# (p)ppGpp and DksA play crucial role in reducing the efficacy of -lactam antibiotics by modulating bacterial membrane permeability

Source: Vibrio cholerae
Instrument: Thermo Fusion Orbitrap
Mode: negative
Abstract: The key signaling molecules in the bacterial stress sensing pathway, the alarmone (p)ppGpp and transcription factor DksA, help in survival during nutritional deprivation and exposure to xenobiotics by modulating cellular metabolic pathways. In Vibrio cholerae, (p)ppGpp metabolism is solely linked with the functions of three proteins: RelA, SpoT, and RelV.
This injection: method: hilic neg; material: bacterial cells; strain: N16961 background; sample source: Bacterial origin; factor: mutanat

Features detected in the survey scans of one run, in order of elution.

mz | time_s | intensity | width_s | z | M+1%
390.2945 | 551 | 1.5e4 | 353 | - | -
530.8500 | 551 | 5.1e3 | 269 | - | -
590.7492 | 552 | 4.8e3 | 27 | - | -
133.0141 | 554 | 5.1e4 | 12 | - | -
134.0471 | 554 | 3.5e4 | 27 | - | -
135.0310 | 554 | 5.7e3 | 14 | - | -
98.9667 | 556 | 5.4e4 | 101 | - | -
646.7935 | 556 | 7.4e3 | 397 | - | -
588.7512 | 556 | 6.5e3 | 71 | - | -
271.2282 | 556 | 5.1e3 | 14 | - | -
548.8158 | 558 | 1.2e4 | 202 | - | -
136.9225 | 558 | 5.8e3 | 202 | - | -
312.1722 | 559 | 7.8e3 | 213 | - | -
450.8963 | 559 | 4.9e3 | 28 | - | -
185.1183 | 561 | 1.6e4 | 764 | - | -
86.0245 | 561 | 5.2e3 | 44 | - | -
134.0470 | 563 | 3.2e4 | 7 | - | -
530.7926 | 563 | 4.9e3 | 37 | - | -
526.8342 | 565 | 5.7e3 | 124 | - | -
165.0192 | 568 | 2.4e4 | 752 | - | -
236.8613 | 568 | 1.2e4 | 245 | - | -
136.9910 | 568 | 5.5e3 | 108 | - | -
294.9032 | 570 | 5.1e4 | 752 | - | -
490.8314 | 570 | 4.8e3 | 27 | - | -
348.7863 | 572 | 5.8e3 | 156 | - | -
338.7755 | 572 | 4.8e3 | 32 | - | -
119.0249 | 574 | 6.1e3 | 200 | - | -
312.9326 | 574 | 4.9e3 | 18 | - | -
171.1026 | 575 | 3.7e4 | 156 | - | -
115.0399 | 577 | 3.8e4 | 12 | - | -
257.2399 | 577 | 5.3e3 | 41 | - | -
254.8907 | 579 | 7.8e3 | 163 | - | -
144.0664 | 579 | 5.1e3 | 122 | - | -
375.2486 | 579 | 4.9e3 | 46 | - | -
108.0205 | 579 | 4.9e3 | 85 | - | -
274.8542 | 579 | 4.8e3 | 48 | - | -
346.8460 | 581 | 8.0e3 | 227 | - | -
339.2002 | 581 | 6.1e3 | 136 | - | -
127.0011 | 584 | 3.9e4 | 9 | - | -
506.7481 | 584 | 5.4e3 | 81 | - | -
